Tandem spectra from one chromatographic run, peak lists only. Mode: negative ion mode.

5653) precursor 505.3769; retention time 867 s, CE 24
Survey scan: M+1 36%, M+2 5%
59.0125 100
445.3545 9
459.3280 11
460.3310 5

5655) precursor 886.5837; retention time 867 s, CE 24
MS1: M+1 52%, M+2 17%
61.9870 12
92.0747 6
112.9843 23
127.0003 100
141.0157 8
143.9911 5
241.0133 4
281.2491 6
283.2650 5
295.7774 4
303.2336 5
305.2495 8
603.4326 4
725.1645 4

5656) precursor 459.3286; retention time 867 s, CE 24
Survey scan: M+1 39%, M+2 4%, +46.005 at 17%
51.0374 5
92.0749 11
259.3134 4
395.3744 4
397.9880 4
455.4188 4
459.3283 100

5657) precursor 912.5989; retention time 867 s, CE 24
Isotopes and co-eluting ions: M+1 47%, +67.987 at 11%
92.0734 14
112.9845 15
127.0003 100
141.0162 7
204.8616 4
236.0968 5
471.3195 5
678.9872 5
692.3406 5
714.5797 5

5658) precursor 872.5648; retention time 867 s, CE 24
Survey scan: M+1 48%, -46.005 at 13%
61.9870 52
112.9845 100
127.0003 36
279.2337 36
280.2376 11
281.2485 17
282.2550 7
283.2644 9
305.2491 49
306.2546 14
311.2971 10
699.9167 8
797.5903 11
798.5905 17

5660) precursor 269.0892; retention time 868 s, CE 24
59.0125 100
83.8861 7
92.0761 28
138.8911 8
209.0664 14
225.1862 9
265.3225 8
267.2328 14

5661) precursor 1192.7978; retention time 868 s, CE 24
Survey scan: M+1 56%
89.0232 46
101.0230 40
113.0233 23
119.0343 20
161.0448 66
179.0560 74
221.0671 48
263.0771 21
646.6155 22
808.6604 40
966.7353 21
1132.7823 100
1133.7634 62
1168.4860 23

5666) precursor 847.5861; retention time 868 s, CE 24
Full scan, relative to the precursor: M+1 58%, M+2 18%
59.0124 5
61.9870 100
92.0747 5
112.9846 6
253.2176 10
279.2340 16
280.2364 13
281.2490 47
282.2531 32
283.2589 12
303.2338 8
329.2517 5
771.5723 10
772.5801 10

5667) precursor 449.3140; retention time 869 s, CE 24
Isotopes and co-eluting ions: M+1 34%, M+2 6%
61.9869 57
87.1212 41
89.0293 51
92.0711 87
92.0770 100
249.2633 57
258.0549 48
281.2040 60
311.1707 58

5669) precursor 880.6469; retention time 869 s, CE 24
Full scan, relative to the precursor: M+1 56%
61.9870 24
92.0747 16
121.0285 16
281.2498 17
283.2658 13
329.2501 100
330.2526 20
331.2643 13
494.3642 17
665.5562 12
806.6134 19
807.6064 19
819.5840 31
820.5853 15

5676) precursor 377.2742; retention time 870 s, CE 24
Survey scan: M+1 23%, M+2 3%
72.9686 31
92.0741 100
261.7670 37
322.0775 41
367.6519 40

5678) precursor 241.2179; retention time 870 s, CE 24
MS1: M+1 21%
53.9456 4
59.0125 26
60.0132 5
61.9870 27
92.0751 14
97.0154 7
126.0742 6
126.0902 6
155.1070 6
181.1593 6
197.1546 12
230.0762 6
241.2176 100

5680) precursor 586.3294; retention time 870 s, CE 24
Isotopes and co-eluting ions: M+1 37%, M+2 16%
55.0394 5
61.9870 100
63.9786 7
80.9335 7
92.0754 29
113.0208 7
180.9197 8
199.9256 8
255.2335 12
298.2223 7

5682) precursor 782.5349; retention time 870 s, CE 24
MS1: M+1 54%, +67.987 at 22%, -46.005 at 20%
60.9612 6
61.9870 87
83.0237 12
90.0182 7
92.0765 12
226.2693 8
256.2361 12
281.2494 100
282.2522 10
398.1134 8
436.2819 10
513.9891 7
556.5115 8
700.5337 16

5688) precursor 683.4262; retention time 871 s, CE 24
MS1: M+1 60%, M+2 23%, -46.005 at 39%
92.0755 50
115.9195 13
221.1968 12
221.9189 11
424.2722 12
505.3215 100
506.3243 47

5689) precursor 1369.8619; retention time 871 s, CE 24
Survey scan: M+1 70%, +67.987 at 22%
113.0235 36
117.8359 17
124.8320 17
161.0448 46
179.0551 17
198.9110 18
220.0832 22
502.4287 16
555.5823 22
597.1059 19
832.9312 18
901.5397 21
1309.8409 100
1310.8240 72

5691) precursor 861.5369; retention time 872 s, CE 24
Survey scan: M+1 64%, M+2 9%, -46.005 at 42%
61.9871 100
90.9961 9
92.0740 20
112.9846 16
116.9278 12
127.0000 31
129.9757 9
281.2489 29
282.2510 11
329.2504 68
330.2524 17
476.8818 9
776.5473 13
861.5400 16

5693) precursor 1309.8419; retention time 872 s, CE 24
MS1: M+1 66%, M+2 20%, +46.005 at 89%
92.0738 63
101.0233 22
113.0236 27
181.8481 21
225.0488 19
291.9675 23
494.2935 24
528.6033 21
620.6071 24
831.1169 27
1079.7352 26
1309.8485 100

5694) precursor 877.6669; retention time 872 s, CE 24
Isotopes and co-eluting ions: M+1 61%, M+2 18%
61.9870 100
70.0568 26
77.9500 23
87.9837 25
102.0049 25
116.9280 37
116.9711 34
278.2228 32
281.2493 54
329.2506 38
331.2638 33
699.5595 43
766.4468 30

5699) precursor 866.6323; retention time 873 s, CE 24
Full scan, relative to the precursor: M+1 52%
61.9869 8
92.0737 13
222.9383 5
281.2507 10
285.2612 7
329.2496 100
330.2532 21
494.3610 9
502.6745 5
523.5032 5
583.2878 5
806.6095 30
807.6107 19
819.5899 6

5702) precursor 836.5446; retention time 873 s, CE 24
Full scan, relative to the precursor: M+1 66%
61.9870 100
92.0766 5
269.2458 4
281.2497 13
282.2533 9
283.2660 20
303.2334 22
304.2381 7
305.2491 28
307.2596 4
312.2387 4
547.9431 5
556.5845 4
768.5570 7

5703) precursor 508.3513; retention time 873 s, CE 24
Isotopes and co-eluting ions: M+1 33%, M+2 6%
59.0126 79
61.9869 100
70.1020 11
77.9001 9
92.0740 33
128.9262 10
261.1667 12
405.7648 15

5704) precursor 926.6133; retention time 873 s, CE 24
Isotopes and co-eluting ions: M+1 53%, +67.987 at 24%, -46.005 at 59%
92.0748 56
112.9846 39
127.0004 83
141.0163 100
142.0835 18
329.2505 28
763.6809 22

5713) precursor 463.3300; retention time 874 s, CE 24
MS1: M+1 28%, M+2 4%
59.0125 100
60.1102 6
61.9871 35
73.4924 6
113.7205 7
147.2446 7
271.4302 6
461.5026 8

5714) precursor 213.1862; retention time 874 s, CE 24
56.9740 8
59.0125 13
61.9869 35
92.0724 19
92.0776 14
124.9575 15
159.1055 9
167.1967 10
168.9890 26
180.0333 35
197.9917 15
213.1856 100

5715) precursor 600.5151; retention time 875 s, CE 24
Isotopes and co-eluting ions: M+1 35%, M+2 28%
61.9869 85
169.2157 71
270.0116 86
280.1603 100
365.2720 89

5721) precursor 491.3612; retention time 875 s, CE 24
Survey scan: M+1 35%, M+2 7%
52.9719 33
61.9869 44
62.0723 45
65.9088 50
71.8850 46
87.1127 39
89.0229 46
92.0712 46
92.0760 100
367.9994 59

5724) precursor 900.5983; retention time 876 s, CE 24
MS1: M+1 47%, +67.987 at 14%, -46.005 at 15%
92.0727 10
112.9844 31
126.9458 6
127.0005 100
141.0161 50
146.0139 8
281.2491 13
437.7227 8
719.1486 10

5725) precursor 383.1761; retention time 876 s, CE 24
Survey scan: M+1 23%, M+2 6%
52.0278 5
52.0303 5
59.0126 100
92.0748 29
297.1539 20
323.1548 22
324.1569 10

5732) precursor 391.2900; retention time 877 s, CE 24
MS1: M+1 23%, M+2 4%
59.0125 100

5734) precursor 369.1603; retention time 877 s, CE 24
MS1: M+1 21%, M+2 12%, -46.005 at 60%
61.9868 79
92.0742 100
95.9048 37
96.9791 39
311.1692 80
319.3701 42

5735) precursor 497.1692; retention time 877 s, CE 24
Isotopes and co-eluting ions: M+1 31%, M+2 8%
60.9297 14
92.0740 24
469.0016 19
497.1689 100

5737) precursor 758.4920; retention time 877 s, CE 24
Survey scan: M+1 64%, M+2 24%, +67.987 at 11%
61.9869 19
92.0763 37
279.2350 14
281.2494 100
282.2512 20
293.2486 23
295.2663 17
296.2697 13
508.0098 10
544.4662 11
554.0275 10
627.5196 13
679.7324 11
700.5240 16

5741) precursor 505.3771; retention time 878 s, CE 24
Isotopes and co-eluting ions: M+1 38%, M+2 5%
59.0125 100
445.3522 7
459.3286 9
460.3318 5

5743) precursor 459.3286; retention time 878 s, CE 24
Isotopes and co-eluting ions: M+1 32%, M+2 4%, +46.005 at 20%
51.0374 5
61.9602 3
92.0720 7
134.0413 3
459.3279 100

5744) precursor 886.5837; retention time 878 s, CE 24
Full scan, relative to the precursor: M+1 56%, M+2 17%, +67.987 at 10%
61.9870 26
92.0749 17
105.0240 5
112.9848 31
127.0003 100
141.0160 16
143.9905 7
149.8944 5
241.0100 6
281.2502 6
305.2488 9
599.7801 6
876.1551 6

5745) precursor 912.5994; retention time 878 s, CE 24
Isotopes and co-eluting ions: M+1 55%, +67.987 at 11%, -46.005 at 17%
92.0721 17
92.0780 16
112.9846 18
127.0003 100
141.0162 12
281.2494 8
296.9425 7
443.4513 9
638.3693 8
642.7549 8
676.7334 8
776.5750 9
790.2524 8
809.8622 11

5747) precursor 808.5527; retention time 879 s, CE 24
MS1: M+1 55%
61.9870 78
241.2179 14
255.2341 27
256.2365 22
269.2495 32
279.2332 70
280.2374 11
281.2496 100
282.2528 37
305.2484 11
628.5236 13
629.5219 11
726.5409 30
727.5465 14

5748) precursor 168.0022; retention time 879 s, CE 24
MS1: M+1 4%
59.0125 23
61.9870 80
83.0238 100
94.0373 6
125.0961 7

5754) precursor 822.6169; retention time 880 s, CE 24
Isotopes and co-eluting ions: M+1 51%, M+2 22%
61.9870 100
281.2500 11
282.2536 6

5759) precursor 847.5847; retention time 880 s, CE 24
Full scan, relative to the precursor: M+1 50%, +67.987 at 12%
59.0125 7
61.9870 100
83.0239 8
92.0765 9
140.9070 7
267.2336 7
279.2336 19
280.2371 10
281.2497 43
282.2537 32
283.2644 10
311.2972 8
329.2485 7
771.5752 9

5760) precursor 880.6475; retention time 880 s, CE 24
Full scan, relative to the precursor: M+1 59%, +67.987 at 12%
61.9869 11
112.9425 8
121.0284 9
281.2495 15
313.2059 10
329.2492 100
330.2526 20
331.2634 9
381.1898 8
773.3206 8
806.6015 30
813.5273 9
819.5838 15
820.5905 19

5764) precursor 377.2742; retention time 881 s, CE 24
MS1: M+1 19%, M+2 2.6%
56.0008 59
92.0754 100
169.8267 76
220.8003 72

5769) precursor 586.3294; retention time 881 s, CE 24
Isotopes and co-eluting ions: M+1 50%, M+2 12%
52.9612 7
61.9870 100
92.0735 9
140.8946 9
156.8464 8
547.9814 11

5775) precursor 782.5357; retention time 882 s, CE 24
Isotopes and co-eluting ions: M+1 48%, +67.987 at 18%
61.9871 40
92.0741 10
253.2189 14
281.2494 100
282.2524 15
319.2637 7
436.2838 8
700.5276 22
701.5287 11

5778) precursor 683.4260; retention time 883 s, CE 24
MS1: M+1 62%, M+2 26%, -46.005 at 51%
79.9501 12
92.0764 21
96.9869 11
247.7627 11
496.8683 12
505.3195 100
506.3237 38
637.4166 24
638.4158 12

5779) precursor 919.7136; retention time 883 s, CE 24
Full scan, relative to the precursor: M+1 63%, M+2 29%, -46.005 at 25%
92.0741 65
100.9327 20
115.9199 30
143.9908 29
146.9656 21
158.9751 66
286.1921 23
353.3410 23
741.6141 100
742.6109 58
756.8790 24

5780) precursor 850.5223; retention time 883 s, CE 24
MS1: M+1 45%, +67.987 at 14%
61.9870 100
88.0023 11
89.0231 33
92.0761 49
101.9855 11
253.1638 12
266.9321 11
275.3364 12
281.2491 73
282.2523 12
292.9321 11
303.2343 22
305.2495 32
700.5264 28

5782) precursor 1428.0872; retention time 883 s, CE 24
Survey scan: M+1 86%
130.0441 10
266.8923 11
279.2337 97
281.2494 100
316.3011 10
464.3148 14
516.1256 11
700.5253 43
701.5336 12
726.5488 52
1175.1084 11
1212.0427 12

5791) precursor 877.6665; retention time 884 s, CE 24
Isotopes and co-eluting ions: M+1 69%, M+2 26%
61.9869 100
116.9276 37
191.8904 31
279.2342 97
281.2488 79
282.2517 33
329.2490 37
367.6537 25
426.0518 21
699.5589 36
700.5565 33
726.5417 65
727.5471 28
741.6068 38

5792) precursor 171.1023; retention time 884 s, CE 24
59.0124 42
61.9869 22
89.0231 27
127.1117 30
168.8356 15
168.9887 33
169.0027 9
169.0858 14
171.1023 100

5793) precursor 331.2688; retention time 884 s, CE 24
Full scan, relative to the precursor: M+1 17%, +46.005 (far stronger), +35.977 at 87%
53.1768 15
59.2604 17
70.7258 20
71.3409 20
182.1440 17
189.2743 22
331.2682 100

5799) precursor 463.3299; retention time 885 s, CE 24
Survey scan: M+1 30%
59.0125 100
61.9870 34
89.8969 7
92.0745 18
157.9309 7
255.8034 8
303.8293 8
311.1701 8
321.7713 7
395.3882 10
404.3167 8
461.1013 7

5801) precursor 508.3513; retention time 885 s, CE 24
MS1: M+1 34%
54.0173 9
58.9853 10
59.0125 72
61.0098 8
61.9871 100
74.9852 9
92.0716 21
92.0770 22
123.9999 10
162.9388 9
190.0744 9

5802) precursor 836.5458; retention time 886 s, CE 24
61.9870 100
89.0229 7
92.0705 8
92.0760 17
152.9941 7
241.2191 8
281.2491 17
282.2527 7
283.2640 12
303.2326 16
305.2498 24
306.2519 7
329.2533 8
419.2580 10

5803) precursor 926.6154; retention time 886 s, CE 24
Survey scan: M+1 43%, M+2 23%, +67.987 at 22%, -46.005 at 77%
92.0713 26
92.0761 34
112.9846 91
124.1640 27
127.0005 69
141.0164 100
333.6859 26
495.7053 28
690.6480 32

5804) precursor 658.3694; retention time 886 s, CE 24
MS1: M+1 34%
61.9870 100
61.9897 14
70.0452 20
609.2239 22

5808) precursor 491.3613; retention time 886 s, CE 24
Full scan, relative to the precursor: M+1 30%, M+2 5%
92.0722 100
92.0771 99
256.0962 63
283.7838 84

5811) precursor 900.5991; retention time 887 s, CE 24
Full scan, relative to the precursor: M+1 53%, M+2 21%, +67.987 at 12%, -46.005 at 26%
92.0756 15
103.9854 7
112.9846 55
127.0003 100
129.9755 10
141.0163 35
281.2505 11
352.2482 8
579.3398 8
592.9308 9
720.2290 10
837.2602 8
862.6038 9
888.7357 9

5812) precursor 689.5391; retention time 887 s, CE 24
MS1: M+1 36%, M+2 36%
92.0734 100
165.0042 34
344.1590 33
686.2587 44

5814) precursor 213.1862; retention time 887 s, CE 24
59.0126 14
61.9869 32
77.9036 8
92.0721 9
168.9888 17
179.0683 10
180.0333 43
197.9918 26
211.1353 13
213.1860 100

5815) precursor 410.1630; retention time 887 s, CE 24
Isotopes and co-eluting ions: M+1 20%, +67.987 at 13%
52.9701 11
61.9870 21
103.8708 15
248.1394 14
248.8253 18
325.1856 100
326.1877 22
405.0896 15

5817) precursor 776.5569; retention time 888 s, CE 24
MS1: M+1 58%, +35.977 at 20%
253.2178 37
255.2337 65
256.2359 10
267.2338 20
281.2487 11
301.2180 15
329.2495 100
330.2525 20
446.3048 9
464.3165 18
702.5474 14
716.5532 10
717.5594 7
776.5662 10

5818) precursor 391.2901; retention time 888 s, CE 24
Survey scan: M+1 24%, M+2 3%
59.0125 100

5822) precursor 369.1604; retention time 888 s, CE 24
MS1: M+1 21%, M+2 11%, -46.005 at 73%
61.9869 100
92.0753 45
123.0403 29
129.8487 33
311.1696 37
325.7616 36

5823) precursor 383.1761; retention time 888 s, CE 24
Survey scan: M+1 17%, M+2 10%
59.0126 100
61.9868 10
92.0768 22
95.9293 7
140.9255 8
192.2093 7
297.1543 16
323.1537 33
324.1580 10
345.7979 7

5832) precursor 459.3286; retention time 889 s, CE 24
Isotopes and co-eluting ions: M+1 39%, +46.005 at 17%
51.0374 5
84.0621 3
92.0731 11
93.9278 3
98.0862 3
236.1446 3
362.7101 3
459.3285 100

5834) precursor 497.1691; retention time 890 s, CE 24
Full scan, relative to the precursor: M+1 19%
61.9869 18
71.9259 15
92.0713 19
92.0765 47
108.1111 15
375.1484 18
497.1703 100

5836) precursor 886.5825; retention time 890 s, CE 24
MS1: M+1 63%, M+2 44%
61.9869 29
79.0194 7
92.0754 27
112.9846 44
127.0005 97
141.0160 100
143.9904 8
281.2499 15
305.2486 11
383.7126 8
395.0812 11
808.3433 9

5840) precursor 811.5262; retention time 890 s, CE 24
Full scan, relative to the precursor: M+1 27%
61.9871 59
92.0725 7
262.2552 7
279.2337 100
280.2379 31
281.2487 44
282.2531 8
283.2643 19
305.2507 8
349.2751 10
366.6942 7
447.3059 9
726.5435 18
811.5146 11

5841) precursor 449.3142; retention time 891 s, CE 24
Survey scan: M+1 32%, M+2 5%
92.0741 100
144.8813 37
181.9308 32
389.2876 38
406.9200 35

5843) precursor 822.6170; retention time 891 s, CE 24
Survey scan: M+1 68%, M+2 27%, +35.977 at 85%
61.9870 100
92.0739 6
255.2343 5
281.2494 19
282.2529 8
283.2647 6
305.2501 9
306.2542 6

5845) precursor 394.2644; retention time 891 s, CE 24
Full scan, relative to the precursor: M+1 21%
59.0126 100
60.0158 8
61.9870 40
90.0102 8
283.9698 8
311.1698 45
325.1837 53
326.1887 16
379.7442 9

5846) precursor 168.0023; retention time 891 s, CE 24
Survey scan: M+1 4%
59.0125 24
61.9870 82
62.9005 4
83.0238 100
84.0709 5
94.8837 6
125.0964 8

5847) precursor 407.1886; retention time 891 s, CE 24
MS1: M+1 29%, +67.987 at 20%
56.0483 16
58.8973 13
62.0281 13
77.9852 14
92.0764 53
325.1834 79
326.1878 30
339.1995 100

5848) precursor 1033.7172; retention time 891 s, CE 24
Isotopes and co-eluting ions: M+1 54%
85.9244 50
87.9251 40
89.0233 100
101.0230 54
110.8439 47
113.0235 53
160.0461 45
281.2496 57
334.3328 51
972.7170 67

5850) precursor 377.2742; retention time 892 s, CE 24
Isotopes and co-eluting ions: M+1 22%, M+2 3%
65.6369 50
75.1176 45
77.8669 48
81.5260 50
81.6469 49
92.0721 66
92.0767 100
152.7942 50
201.6907 52
359.2547 59

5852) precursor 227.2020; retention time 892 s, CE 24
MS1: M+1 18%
59.0124 15
61.9869 9
65.9318 4
99.1387 5
150.9395 5
153.9530 5
221.9528 4
227.2016 100

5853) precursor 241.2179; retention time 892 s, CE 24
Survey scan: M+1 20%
59.0123 22
61.9870 17
75.1075 4
78.9557 5
83.0041 4
185.0348 5
197.1548 5
239.2022 6
241.2175 100

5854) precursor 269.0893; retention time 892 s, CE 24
59.0125 100
87.0626 9
92.0723 26
92.0775 14
109.8789 9
236.0962 15

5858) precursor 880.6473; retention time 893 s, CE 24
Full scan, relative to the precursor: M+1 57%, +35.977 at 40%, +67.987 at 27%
83.0235 22
88.9083 21
92.0740 99
252.8162 21
281.2487 42
292.8444 26
329.2499 100
393.4615 25
564.4401 25
655.4700 26
806.5970 35
819.5834 47
820.5890 51
857.2109 27

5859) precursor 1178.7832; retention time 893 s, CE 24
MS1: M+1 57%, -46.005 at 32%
89.0232 100
179.0545 96
306.9373 73
479.2734 80
828.9346 87
1109.6283 92

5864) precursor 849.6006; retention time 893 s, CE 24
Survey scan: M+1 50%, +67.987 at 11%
59.0124 5
61.9870 100
102.9557 4
255.2333 6
281.2493 40
282.2525 25
283.2630 17
284.2675 8
773.5891 6
774.5934 6

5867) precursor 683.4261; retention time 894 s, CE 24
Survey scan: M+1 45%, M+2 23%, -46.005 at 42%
61.9184 10
61.9871 13
92.0743 20
430.8961 14
456.6718 14
505.3204 100
506.3251 39
637.4132 22

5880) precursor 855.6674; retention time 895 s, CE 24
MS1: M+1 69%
61.9870 18
83.0237 20
92.0736 29
168.0428 22
279.2336 13
281.2489 16
303.2333 44
304.2386 12
305.2499 57
307.2675 11
329.2484 11
780.5933 16
795.6403 100
796.6510 40

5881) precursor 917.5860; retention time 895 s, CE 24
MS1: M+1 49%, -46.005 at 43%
83.0235 22
127.0003 100
128.9586 19
129.9749 79
146.9653 19
281.2505 29
305.2525 23
423.0172 15
547.0252 16
638.8186 17

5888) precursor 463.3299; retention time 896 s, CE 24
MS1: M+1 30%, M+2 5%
59.0125 100
61.9870 38
80.9575 7
92.0721 14
92.0779 11
228.0832 6
312.1707 7

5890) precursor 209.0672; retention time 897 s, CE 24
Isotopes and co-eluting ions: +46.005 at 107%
52.0110 9
59.0125 17
61.9869 12
76.9687 43
92.0773 19
117.9465 12
119.9615 19
127.0000 15
191.0562 32
207.0122 16
209.0664 100

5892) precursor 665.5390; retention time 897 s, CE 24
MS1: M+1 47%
61.0546 80
131.1199 73
142.0984 92
479.1211 93
547.8629 100
643.5240 88

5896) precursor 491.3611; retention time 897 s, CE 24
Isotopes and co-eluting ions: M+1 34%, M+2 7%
59.1724 39
89.0232 62
92.0762 100
215.4599 51
269.6711 52
390.1090 56

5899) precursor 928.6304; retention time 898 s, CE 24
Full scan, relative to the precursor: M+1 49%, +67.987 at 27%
92.0717 16
92.0773 17
112.9846 30
126.0697 7
127.0007 10
141.0161 100
173.0011 9
281.2479 7
382.6876 8
398.7403 7
903.7748 8

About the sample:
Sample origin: Homo sapiens
Instrument: Thermo Q Exactive Orbitrap
Sample: strain: THP1; material: cultured cells; genotype: IFITM3 overexpression; group: THP1 Oe-IFITM3; chromatography: Reversed phase; ACQUITY UPLC HSS T3 (150 x 2.1mm,1.8um)
Study: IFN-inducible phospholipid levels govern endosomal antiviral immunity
